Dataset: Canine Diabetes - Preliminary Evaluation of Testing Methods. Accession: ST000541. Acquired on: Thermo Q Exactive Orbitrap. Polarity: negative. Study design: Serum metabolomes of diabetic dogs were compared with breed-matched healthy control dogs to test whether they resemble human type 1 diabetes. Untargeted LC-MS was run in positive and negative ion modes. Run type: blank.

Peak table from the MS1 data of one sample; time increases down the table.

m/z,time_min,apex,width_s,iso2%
332.923,0.55,3.6e4,2,-
214.939,0.55,2.7e4,1,-
226.945,0.56,1.3e5,3,-
218.970,0.56,1.1e5,3,-
194.928,0.56,8.5e4,2,-
130.956,0.56,8.4e4,3,-
246.965,0.56,7.5e4,2,-
158.847,0.56,6.3e4,3,-
248.947,0.56,5.6e4,3,-
122.988,0.56,5.5e4,2,-
177.845,0.56,4.1e4,3,-
238.917,0.56,3.8e4,3,-
76.982,0.56,3.8e4,2,-
232.952,0.56,3.2e4,2,-
348.872,0.56,3.2e4,3,-
382.906,0.56,2.8e4,2,-
228.929,0.56,2.7e4,1,-
362.900,0.56,2.7e4,1,-
190.976,0.56,2.6e4,2,-
187.978,0.56,2.5e4,3,-
452.895,0.56,2.4e4,2,-
201.802,0.56,1.2e5,3,-
192.957,0.56,6.7e4,2,-
193.816,0.56,6.3e4,3,-
210.950,0.56,5.8e4,3,-
231.978,0.56,4.8e4,6,-
179.842,0.56,4.6e4,3,-
278.902,0.56,4.5e4,3,-
182.954,0.56,3.7e4,2,-
198.808,0.56,3.1e4,2,-
244.949,0.56,2.8e4,2,-
252.946,0.56,5.2e4,3,-
203.844,0.56,2.5e4,3,-
392.862,0.57,3.1e4,2,-
436.851,0.57,2.4e4,3,-
215.868,0.57,4.3e4,3,-
266.945,0.58,4.3e4,3,-
89.011,0.58,1.4e5,2,-
176.826,0.58,8.6e4,2,-
263.939,0.58,4.5e4,3,-
252.906,0.58,3.6e4,4,-
260.898,0.58,3.1e4,4,-
228.941,0.58,7.4e4,3,-
330.893,0.58,4.5e4,2,-
156.930,0.58,4.4e4,2,-
434.869,0.58,4.0e4,2,-
450.841,0.58,3.2e4,3,-
148.919,0.58,3.0e4,3,-
126.881,0.58,2.8e4,4,-
210.914,0.58,2.7e4,6,-
240.897,0.59,1.1e5,2,-
302.898,0.59,7.6e4,3,-
154.974,0.59,7.4e4,6,-
242.894,0.59,5.7e4,2,-
288.936,0.59,5.6e4,2,-
272.898,0.59,5.2e4,2,-
192.929,0.59,4.8e4,3,-
144.944,0.59,4.3e4,4,-
350.891,0.59,4.1e4,3,-
180.862,0.59,4.0e4,2,-
224.951,0.59,3.6e4,4,-
246.958,0.59,3.5e4,2,-
182.897,0.59,3.3e4,4,-
189.931,0.59,3.2e4,2,-
207.931,0.59,2.9e4,4,-
390.878,0.59,2.8e4,2,-
372.901,0.59,2.7e4,3,-
320.886,0.59,9.7e4,3,-
160.918,0.59,8.5e4,33,-
146.923,0.59,7.4e4,3,-
178.949,0.59,6.8e4,3,-
154.933,0.59,6.8e4,2,-
200.954,0.59,6.2e4,1,-
198.923,0.59,6.1e4,2,-
130.984,0.59,5.1e4,3,-
244.892,0.59,4.4e4,2,-
148.949,0.59,4.3e4,2,-
226.966,0.59,4.1e4,2,-
198.904,0.59,4.1e4,2,-
186.878,0.59,4.0e4,2,-
124.984,0.59,3.9e4,3,-
226.927,0.59,3.8e4,2,-
346.888,0.59,3.7e4,3,-
191.931,0.59,3.0e4,2,-
282.936,0.59,3.0e4,2,-
200.903,0.59,2.8e4,2,-
280.921,0.59,2.6e4,1,-
154.914,0.59,2.6e4,2,-
402.925,0.59,2.5e4,2,-
230.908,0.59,2.4e4,3,-
216.930,0.59,1.6e5,32,-
196.907,0.59,8.2e4,2,-
208.917,0.59,7.5e4,4,-
318.870,0.59,4.3e4,3,-
200.920,0.59,3.6e4,2,-
234.761,0.59,2.7e4,1,-
94.972,0.59,2.7e4,3,-
223.798,0.60,6.4e4,2,-
136.932,0.60,5.9e4,3,-
138.860,0.60,5.1e4,3,-
